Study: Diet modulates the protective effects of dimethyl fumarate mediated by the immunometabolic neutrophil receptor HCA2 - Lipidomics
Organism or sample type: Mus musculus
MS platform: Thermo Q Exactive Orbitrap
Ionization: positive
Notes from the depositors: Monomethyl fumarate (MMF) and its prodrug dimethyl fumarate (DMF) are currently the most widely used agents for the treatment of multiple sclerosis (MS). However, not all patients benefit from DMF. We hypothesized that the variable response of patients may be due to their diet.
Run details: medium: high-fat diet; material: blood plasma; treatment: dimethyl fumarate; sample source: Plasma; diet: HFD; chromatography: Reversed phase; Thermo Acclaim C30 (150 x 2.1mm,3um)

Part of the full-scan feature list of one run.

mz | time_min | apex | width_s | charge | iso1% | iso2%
573.486 | 7.46 | 3.6e5 | 17 | - | - | -
830.439 | 7.46 | 3.5e5 | 13 | - | - | -
839.599 | 7.46 | 3.3e5 | 15 | - | - | -
764.517 | 7.46 | 3.1e5 | 19 | - | - | -
621.488 | 7.46 | 2.4e5 | 22 | - | - | -
727.573 | 7.50 | 6.6e6 | 17 | 1 | 45 | 12
429.371 | 7.50 | 2.3e6 | 17 | 1 | 30 | -
742.536 | 7.50 | 2.0e6 | 14 | 1 | 43 | -
798.562 | 7.50 | 1.9e6 | 12 | 1 | 64 | -
749.555 | 7.50 | 1.6e6 | 15 | 1 | 51 | -
1510.080 | 7.50 | 1.1e6 | 15 | 1 | 94 | -
1532.059 | 7.50 | 1.1e6 | 12 | 1 | 97 | -
768.493 | 7.50 | 8.5e5 | 12 | - | - | -
837.493 | 7.50 | 7.0e5 | 9 | - | - | -
848.575 | 7.50 | 5.7e5 | 18 | - | - | -
884.536 | 7.50 | 5.6e5 | 14 | 1 | 35 | -
677.558 | 7.50 | 5.4e5 | 12 | - | - | -
760.199 | 7.50 | 4.8e5 | 15 | 1 | 51 | -
803.036 | 7.50 | 3.7e5 | 15 | - | - | -
810.595 | 7.50 | 3.6e5 | 11 | - | - | -
623.502 | 7.55 | 3.5e6 | 15 | 1 | 46 | 11
1474.839 | 7.55 | 2.6e6 | 10 | 1 | 86 | 37
820.507 | 7.55 | 2.6e6 | 14 | 1 | 42 | -
900.557 | 7.55 | 1.4e6 | 12 | 1 | 51 | -
445.366 | 7.55 | 9.1e5 | 25 | - | - | -
905.515 | 7.55 | 8.1e5 | 12 | 1 | 40 | -
485.359 | 7.55 | 6.1e5 | 8 | - | - | -
839.552 | 7.55 | 5.8e5 | 9 | 1 | 52 | -
693.526 | 7.55 | 5.1e5 | 31 | - | - | -
860.490 | 7.55 | 3.6e5 | 15 | - | - | -
826.534 | 7.59 | 5.7e6 | 13 | - | - | -
1491.865 | 7.59 | 1.7e6 | 10 | 1 | 73 | -
1496.821 | 7.59 | 1.4e6 | 10 | - | - | -
800.578 | 7.59 | 1.2e6 | 19 | 1 | 59 | -
762.541 | 7.59 | 5.8e5 | 9 | - | - | -
883.530 | 7.59 | 4.9e5 | 12 | - | - | -
786.598 | 7.59 | 2.6e5 | 39 | - | - | -
846.521 | 7.62 | 7.2e6 | 20 | 1 | 50 | 15
1558.076 | 7.62 | 2.4e6 | 14 | 1 | 127 | -
814.533 | 7.62 | 1.5e6 | 14 | 1 | 58 | -
743.568 | 7.62 | 1.0e6 | 10 | - | - | -
863.509 | 7.62 | 9.3e5 | 18 | - | - | -
1024.705 | 7.62 | 6.4e5 | 17 | 2 | 136 | -
803.603 | 7.66 | 8.5e6 | 15 | 1 | 43 | 19
1534.076 | 7.66 | 4.9e6 | 18 | 1 | 98 | 101
721.584 | 7.66 | 4.6e6 | 14 | 1 | 43 | -
880.580 | 7.66 | 2.9e6 | 12 | 1 | 61 | -
756.495 | 7.66 | 2.4e6 | 18 | - | - | -
1608.093 | 7.66 | 2.4e6 | 20 | - | - | -
794.509 | 7.66 | 2.3e6 | 20 | 1 | 45 | -
1227.750 | 7.66 | 1.9e6 | 12 | 1 | 54 | -
1468.087 | 7.66 | 1.8e6 | 12 | - | - | -
756.460 | 7.66 | 1.3e6 | 18 | - | - | -
825.584 | 7.66 | 1.2e6 | 20 | - | - | -
1249.738 | 7.66 | 1.1e6 | 15 | - | - | -
1193.311 | 7.66 | 1.0e6 | 12 | 2 | 131 | -
1658.108 | 7.66 | 1.0e6 | 12 | - | - | -
1003.193 | 7.66 | 1.0e6 | 23 | - | - | -
1602.069 | 7.66 | 7.4e5 | 17 | 1 | 142 | -
824.577 | 7.66 | 7.1e5 | 47 | - | - | -
719.459 | 7.66 | 6.7e5 | 20 | - | - | -
815.599 | 7.66 | 5.5e5 | 18 | - | - | -
1206.320 | 7.72 | 5.8e6 | 16 | 2 | 134 | -
1512.095 | 7.72 | 5.4e6 | 18 | 1 | 109 | 58
1609.097 | 7.72 | 3.8e6 | 18 | - | - | -
1495.116 | 7.72 | 3.6e6 | 13 | 1 | 86 | -
1517.099 | 7.72 | 2.9e6 | 13 | 1 | 90 | 42
1598.110 | 7.72 | 2.4e6 | 13 | - | - | -
1585.599 | 7.72 | 2.3e6 | 16 | - | - | -
1181.314 | 7.72 | 2.2e6 | 13 | 2 | 124 | -
788.518 | 7.72 | 2.0e6 | 13 | 1 | 44 | -
738.502 | 7.72 | 1.9e6 | 10 | 1 | 72 | -
1446.106 | 7.72 | 1.3e6 | 12 | - | - | -
1621.601 | 7.72 | 1.2e6 | 26 | - | - | -
1594.082 | 7.72 | 1.2e6 | 10 | - | - | -
793.052 | 7.72 | 1.2e6 | 13 | - | - | -
1389.024 | 7.72 | 1.2e6 | 16 | - | - | -
1218.322 | 7.72 | 1.1e6 | 19 | 2 | 83 | -
1274.315 | 7.72 | 8.9e5 | 13 | 2 | 150 | -
1651.077 | 7.72 | 7.4e5 | 15 | - | - | -
692.521 | 7.72 | 6.1e5 | 13 | - | - | -
896.535 | 7.79 | 9.4e6 | 16 | 1 | 56 | 16
806.646 | 7.79 | 8.0e6 | 16 | - | - | -
806.630 | 7.79 | 4.6e6 | 13 | - | - | -
844.521 | 7.79 | 4.4e6 | 19 | 1 | 53 | -
1231.329 | 7.79 | 4.3e6 | 13 | 1 | 106 | -
1610.606 | 7.79 | 3.9e6 | 16 | 1 | 27 | -
1652.079 | 7.79 | 3.5e6 | 19 | 1 | 85 | -
806.668 | 7.79 | 2.7e6 | 13 | - | - | -
1240.318 | 7.79 | 1.6e6 | 13 | 2 | 91 | -
913.524 | 7.79 | 1.6e6 | 16 | - | - | -
829.047 | 7.79 | 1.5e6 | 16 | - | - | -
2046.872 | 7.79 | 1.3e6 | 19 | - | - | -
756.644 | 7.79 | 1.1e6 | 18 | - | - | -
804.043 | 7.79 | 1.1e6 | 16 | - | - | -
964.521 | 7.79 | 1.1e6 | 13 | - | - | -
1677.089 | 7.79 | 1.0e6 | 23 | 1 | 120 | -
1216.311 | 7.79 | 8.7e5 | 13 | - | - | -
980.680 | 7.79 | 7.8e5 | 16 | 2 | 149 | -
1627.077 | 7.79 | 7.5e5 | 44 | - | - | -
